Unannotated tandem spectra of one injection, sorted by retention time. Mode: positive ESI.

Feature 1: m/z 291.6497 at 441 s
strong (>30%): 104.1057 184.0720
medium (5-30%): 86.0946 118.9218 124.9981 130.9971 137.0079 154.9399 162.9468 180.9599 181.0256 198.9681 216.9746 228.9810 240.0965 244.0246 283.1115 283.1435

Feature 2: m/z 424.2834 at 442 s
strong (>30%): 252.2706 424.2863
medium (5-30%): 253.2791 270.2810 350.2489 406.2757
weak (<5%): 81.0690 155.0073 198.0663 223.1701 242.1920 261.1863 271.2860 319.3652 381.2486 389.2670 422.2417 422.3336

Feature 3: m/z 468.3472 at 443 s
strong (>30%): 104.1058 184.0743 299.2600 466.3301 468.3484
medium (5-30%): 86.0957 105.1102 125.0008 166.0655 181.0312 240.0993 325.2766 435.2587
weak (<5%): 95.0837 98.9827 185.0752 435.3178 454.2632

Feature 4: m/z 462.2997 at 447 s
strong (>30%): 462.3012
medium (5-30%): 290.2850 308.2967
weak (<5%): 81.0669 83.0850 104.1053 107.0818 109.1000 155.0109 173.0214 247.2475 291.2896 299.2616 309.3019 388.2668 389.2628 444.2904 445.2948

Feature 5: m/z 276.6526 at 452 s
strong (>30%): 97.1134 101.0197 102.0898 126.0246 179.1910 184.1350 203.1085 213.9640 227.7541 231.9713 233.9855 244.9558 256.1207 267.9023 267.9614 268.1529 269.9763 275.1403

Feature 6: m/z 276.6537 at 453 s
strong (>30%): 95.0819 97.0990 99.0763 112.9927 113.0570 118.9294 137.1426 162.9457 167.0848 180.9582 184.0766 188.0803 198.9705 210.9735 226.9406 228.9746 256.0074 268.1507

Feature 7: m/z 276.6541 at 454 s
strong (>30%): 95.0860 121.1049 125.0022 131.0023 135.1230 145.1112 147.1142 158.0389 163.1875 164.0832 180.9539 181.0206 184.0750 228.9799 233.0350 261.9613 263.1144 264.8283

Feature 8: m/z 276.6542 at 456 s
strong (>30%): 104.1037 137.1343 139.0285 154.9277 156.9762 158.0406 165.0383 172.9417 177.1247 209.1551 210.9702 215.1859 222.2739 231.1468 244.1367 252.7325 267.8378 272.8385

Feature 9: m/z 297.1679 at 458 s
strong (>30%): 109.1000 135.1212 184.0733 196.9313 214.9425 216.9763 226.9396 228.9882 237.9921 239.2419 240.0964 252.9545 256.0079 268.1547 274.1891 277.1563 285.1360 286.1454

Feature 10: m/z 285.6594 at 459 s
strong (>30%): 268.3025
medium (5-30%): 97.0991 104.1087 118.9193 130.9969 149.0103 154.9428 180.9664 201.9968 210.9704 214.9444 240.1136 246.9946 256.1175 268.2723 269.3020 276.9045 277.1620

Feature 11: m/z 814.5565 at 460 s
strong (>30%): 459.2488 518.3218
medium (5-30%): 104.1048 184.0747 313.2752 460.2495 519.3248 520.3276
weak (<5%): 146.9808 461.2546

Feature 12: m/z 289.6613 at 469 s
strong (>30%): 84.0858 104.1071 172.9511 184.0712 188.9286 193.0403 203.0981 210.9741 226.9423 231.9797 240.0952 241.1078 253.2146 256.0061 261.1601 265.1281 267.0424 288.1445

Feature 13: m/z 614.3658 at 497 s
strong (>30%): 341.3087 560.3334 614.3668
medium (5-30%): 122.0582 140.0697 158.0811 176.0915 294.0741 342.3114 542.3281 543.3245 561.3497 578.3483 596.3575
weak (<5%): 215.1041 220.0412 583.3160 612.4116

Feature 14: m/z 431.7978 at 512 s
strong (>30%): 184.0735 431.7948
medium (5-30%): 134.0295 166.0555 185.0749 240.1008 282.1653 291.1695 296.0544 321.2112 339.2187 340.2266 357.2318 359.2462 366.3008 375.2417 397.2912 429.3163

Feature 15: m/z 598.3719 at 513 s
strong (>30%): 283.2646
medium (5-30%): 122.0585 149.1341 158.0810 176.0926 177.1647 184.0738 220.0397 247.2456 265.2547 276.0638 284.2668 544.3430 598.3710
weak (<5%): 135.1189 139.1119 157.1221 266.2572

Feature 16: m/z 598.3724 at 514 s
strong (>30%): 283.2641 544.3438
medium (5-30%): 121.0999 122.0595 158.0819 176.0921 184.0752 202.0245 213.1852 220.0398 247.2464 265.2540 266.2557 284.2675 545.3377 562.3505 595.3699 598.3763

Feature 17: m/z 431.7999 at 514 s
strong (>30%): 429.3244 431.7983
medium (5-30%): 104.1060 134.0276 149.0282 166.0543 184.0763 187.1462 221.1166 223.1663 226.0134 240.1000 243.1275 321.2080 339.2174 353.7174 357.2321 366.3034

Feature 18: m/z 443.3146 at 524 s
strong (>30%): 443.3137
medium (5-30%): 136.0740 147.1156 165.0566 165.0912 182.0768 441.3823
weak (<5%): 95.0819 97.0702 129.0505 131.0031 159.1164 189.1676 199.0693 275.2044 392.1853 395.2817 441.2812

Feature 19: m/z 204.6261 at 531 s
strong (>30%): 131.0008 149.0118 193.1176
medium (5-30%): 83.0835 91.0506 92.9850 95.0829 121.0988 123.1136 148.1268 149.0483 149.1304 163.1504 167.0203 186.0370 191.9327 194.1135 202.1210

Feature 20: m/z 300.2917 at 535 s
strong (>30%): 300.2919
medium (5-30%): 95.0839 141.1258 283.2675
weak (<5%): 79.0520 93.0684 125.1340 131.0016 133.1047 147.0702 196.1150 205.1494 207.0537 228.9709 246.2378 253.7316 257.2566 282.2784

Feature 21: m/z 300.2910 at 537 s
strong (>30%): 300.2929
medium (5-30%): 83.0879 95.0902 149.0959 151.1167 153.1635 161.1291 163.1462 165.1232 170.7981 179.1765 217.1895 232.1169 263.2419 271.1065 271.1786 281.2401 291.1274

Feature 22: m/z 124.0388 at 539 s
strong (>30%): 124.0386
medium (5-30%): 83.0610
weak (<5%): 122.0428

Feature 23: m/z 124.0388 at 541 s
strong (>30%): 124.0401
weak (<5%): 84.0448 96.0449

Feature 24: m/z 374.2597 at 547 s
strong (>30%): 263.2364 374.2609
medium (5-30%): 81.0689 83.0837 95.0850 131.0013 149.0130 197.1238 206.1243 243.1456 245.2304 319.1980 337.2075 337.2667 338.2134
weak (<5%): 112.0268 123.1184 355.2672

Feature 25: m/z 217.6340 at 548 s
strong (>30%): 131.0015 149.0131 167.0215 197.1221 206.1242
medium (5-30%): 95.0840 97.0628 137.9474 147.1196 151.0081 185.0297 197.1852 208.1083
weak (<5%): 83.0828 109.1017 121.0992 197.2449 198.1201

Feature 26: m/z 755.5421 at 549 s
strong (>30%): 377.2671 401.2665
medium (5-30%): 184.0745 378.2696 386.2592 398.2592 402.2706 575.4001 575.9044
weak (<5%): 209.1182 343.1917 374.2599 386.7608 387.2664 398.7607 403.2762 563.3972 576.9157

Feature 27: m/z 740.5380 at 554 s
strong (>30%): 263.2373 374.2600 383.2485 386.2597 386.7628 560.3873 563.3970 563.9016
medium (5-30%): 184.0752 209.1191 335.1687 337.2042 383.7481 384.2485 387.2621 409.2043 411.2029 560.8846

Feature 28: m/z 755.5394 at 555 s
strong (>30%): 184.0744 401.2657
medium (5-30%): 135.0102 185.0785 337.2029 374.2591 374.7628 377.2668 378.2700 399.7661 402.2715 576.9126 577.4095 734.5046 752.5355
weak (<5%): 263.2402 339.2240 577.9154

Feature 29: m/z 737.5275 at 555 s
strong (>30%): 184.0737 734.5707
medium (5-30%): 263.2384 335.1681 337.2708 377.2676 378.2703 379.2724 382.2444 383.2448 386.2591 409.2062 559.3881 560.3925 560.8862 563.8971 734.5135 735.5713

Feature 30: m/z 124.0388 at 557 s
strong (>30%): 124.0392
medium (5-30%): 81.0677 116.9705
weak (<5%): 80.0482 83.0592 115.9676 121.8957

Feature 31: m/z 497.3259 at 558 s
strong (>30%): 155.0110 229.0493 497.3284
medium (5-30%): 98.9830 140.0680 173.0215 267.2665 325.3118 423.2852 494.3752 495.3372
weak (<5%): 75.0421 97.1019 104.1066 174.0221 425.2940 477.4073 478.3234

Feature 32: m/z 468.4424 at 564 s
strong (>30%): 368.3542 468.4442
medium (5-30%): 311.2974 369.3584
weak (<5%): 84.0778 85.0258 119.0838 124.0860 146.0298 281.1886 312.2990 312.8688 313.3005 328.3307 329.3307 339.3038 340.2925 449.3622

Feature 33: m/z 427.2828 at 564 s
strong (>30%): 427.2852
medium (5-30%): 95.0820 123.0475 164.1216 165.0870 190.0923 210.9703 226.1935 291.2314 337.2209 361.2110 393.1862 407.7437 411.3057 425.1925 425.2240 425.2799 425.3348

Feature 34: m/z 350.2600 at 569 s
strong (>30%): 350.2591
medium (5-30%): 95.0842 112.0274 130.9757 149.0116 184.0685 208.1427 215.0602 223.0470 313.1944 313.2731 327.7573 329.2699 331.2036 331.2817 332.2957 348.1808 348.2691

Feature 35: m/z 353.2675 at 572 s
strong (>30%): 353.2689
medium (5-30%): 90.0502 95.0927 184.0747 203.0211 225.1640 255.2132 311.1487 313.1471 313.1975 329.1624 331.1637
weak (<5%): 124.1040 135.1183 154.9946 192.9600 265.2809 345.9600

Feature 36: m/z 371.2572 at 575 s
strong (>30%): 350.2608 371.2557
medium (5-30%): 223.0529 231.1451 295.2004 350.7603 369.2343
weak (<5%): 95.0827 112.0282 121.1036 131.0034 225.1936 271.1409 313.2065 331.2191 351.2629 352.7681 355.2625

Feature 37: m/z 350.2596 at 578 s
strong (>30%): 239.2378 313.2726 331.2202 331.2862 350.2609
medium (5-30%): 112.0270 125.1314 131.0019 137.1242 149.0118 203.1342 230.1377 240.2392 295.1939 313.2019 314.2052 314.2854 332.2889

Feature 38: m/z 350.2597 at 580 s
strong (>30%): 313.2083 313.2770 331.2164 331.2838 350.2604
medium (5-30%): 95.0797 112.0264 121.0990 123.1157 147.1136 173.1349 239.2397 295.1976 314.2812 325.7025 332.2189 332.2969 339.2319

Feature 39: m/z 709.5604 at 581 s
strong (>30%): 353.2676 379.2834
medium (5-30%): 184.0742 354.2710 380.2880
weak (<5%): 355.2747 363.2690 377.2686 381.2946

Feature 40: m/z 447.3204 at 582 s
strong (>30%): 445.2700 447.3198
weak (<5%): 107.0835 121.1005 145.1007 175.1178 175.1505 187.1564 191.1842 205.0257 221.1525 339.2962 362.4299 401.2604 427.3357 429.2860 445.1214 445.3341

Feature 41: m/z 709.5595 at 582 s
strong (>30%): 353.2667 379.2828
medium (5-30%): 354.2698 380.2850
weak (<5%): 184.0737 355.2719 363.2687 381.2882 528.4021 541.4144

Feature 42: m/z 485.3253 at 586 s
strong (>30%): 485.3248
medium (5-30%): 191.1044 483.3061 483.3498 483.3855
weak (<5%): 132.1047 189.1356 190.1348 191.0430 205.0775 220.1027 234.1197 247.1346 262.1568 290.1847 425.3026 469.3326 482.3693

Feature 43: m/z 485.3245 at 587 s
strong (>30%): 485.3246
medium (5-30%): 191.1046 482.4232 483.3070 483.3728
weak (<5%): 85.0265 163.0735 199.1516 205.0867 214.1245 262.1554 290.1460 290.1842 313.2732 447.3420 469.3260 482.3594 483.4291

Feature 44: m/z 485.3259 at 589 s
strong (>30%): 482.4213 483.4231 485.3252
medium (5-30%): 85.0270 86.0956 132.1018 191.1057 262.1543 290.1861 483.3158 483.3810
weak (<5%): 133.1059 189.1271 233.1212 423.2961 423.3469 465.3593 469.3174

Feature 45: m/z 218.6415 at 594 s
strong (>30%): 131.0011 149.0112 207.1345
medium (5-30%): 81.0671 96.9114 97.0995 107.0867 121.0959 135.1179 153.1303 167.0270 183.1187 195.0187 198.1263 206.8195 208.1320 208.1673 216.1339

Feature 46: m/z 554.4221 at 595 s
strong (>30%): 376.2753 376.7766 554.4240
medium (5-30%): 244.1518 321.2108 339.2240 340.2278 357.2320 377.2770 395.2521
weak (<5%): 95.0852 131.0000 253.1617 265.2526 339.2922 378.2726 414.2669 551.3793

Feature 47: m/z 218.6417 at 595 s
strong (>30%): 149.0138 207.1349
medium (5-30%): 81.0697 83.0868 131.0009 167.0236 198.1281 217.1027
weak (<5%): 97.0919 149.1330 153.0053 172.0390 191.1693 198.0866 207.0629 208.1451 210.1598 216.1111

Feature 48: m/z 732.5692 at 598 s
strong (>30%): 379.2834
medium (5-30%): 184.0743 380.2870
weak (<5%): 376.2746 376.7753 554.4225 554.9211

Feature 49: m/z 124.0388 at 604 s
strong (>30%): 124.0394
weak (<5%): 80.0452

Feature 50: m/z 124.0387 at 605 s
strong (>30%): 124.0384 124.0861
medium (5-30%): 123.0909
weak (<5%): 123.0545

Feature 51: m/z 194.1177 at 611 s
strong (>30%): 194.1200
medium (5-30%): 81.0687 120.0766 133.1037 135.0482 158.0837 178.1348

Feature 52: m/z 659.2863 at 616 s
strong (>30%): 659.2897
medium (5-30%): 339.2879 340.2933 639.3155 657.4688 657.5360
weak (<5%): 299.2615 341.2982 345.2117 363.2180 583.2384 640.4647 643.4901 655.4580 655.4877 656.4086 656.4591 656.5367

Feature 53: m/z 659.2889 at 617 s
strong (>30%): 659.2895
medium (5-30%): 339.2914 340.2928 656.4518 657.4743 657.5418
weak (<5%): 119.0839 140.0701 341.2980 391.1858 583.2580 621.4403 639.3150 644.4902 655.4295 655.4747 656.4073 656.5393

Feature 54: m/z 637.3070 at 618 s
strong (>30%): 337.0229 581.2424 637.3074
medium (5-30%): 393.0882 394.0899 469.1263 525.1825 582.2458 634.4856 635.4034 635.4439
weak (<5%): 123.1184 147.1201 169.0750 295.1083 338.0160 339.2905 633.4677

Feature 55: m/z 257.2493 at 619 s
strong (>30%): 257.2508
medium (5-30%): 83.0824 85.1032 86.0936 95.0836 97.0629 102.0931 103.0746 107.0681 108.8812 117.0900 121.0737 131.1128 139.1137 157.1200 212.1023 213.1098 219.1971

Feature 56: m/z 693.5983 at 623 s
strong (>30%): 351.2891 365.3031
medium (5-30%): 352.2916 366.3079
weak (<5%): 353.2963 363.2879 365.2473 367.3068 690.4926 691.5135

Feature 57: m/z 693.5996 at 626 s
strong (>30%): 351.2869 365.3042
medium (5-30%): 352.2893 363.2881 366.3064 690.5059 691.5167
weak (<5%): 101.0716 149.0936 184.0772 277.2299 353.2979 354.2780 367.2551 464.2675 487.3323 690.5491 691.4518

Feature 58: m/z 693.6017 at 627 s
strong (>30%): 351.2867 365.3035
medium (5-30%): 352.2946 363.2879 366.3032 690.5143 691.4628 691.5161
weak (<5%): 184.0714 292.0081 352.2549 355.2676 356.2597 365.2378 415.3492 525.4250 629.4980 690.5652

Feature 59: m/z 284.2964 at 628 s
strong (>30%): 284.2970
medium (5-30%): 247.2436 265.2546
weak (<5%): 81.0676 83.0880 85.1000 88.0742 97.0638 97.1025 115.0774 135.1225 143.1078 149.1348 163.1464 181.1581 198.0523 209.1992 227.2033

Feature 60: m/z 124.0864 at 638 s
strong (>30%): 124.0859
weak (<5%): 115.9569

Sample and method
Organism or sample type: Mus musculus
Mass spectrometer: maXis
Health: obese no IgA
Strain: C57Bl/6
Genotype: Iga knockout
Material: feces
Treatment: high-fat diet
Antibiotics: none
Extract: ethanol-water (9:1)
Time: 11 months
Method: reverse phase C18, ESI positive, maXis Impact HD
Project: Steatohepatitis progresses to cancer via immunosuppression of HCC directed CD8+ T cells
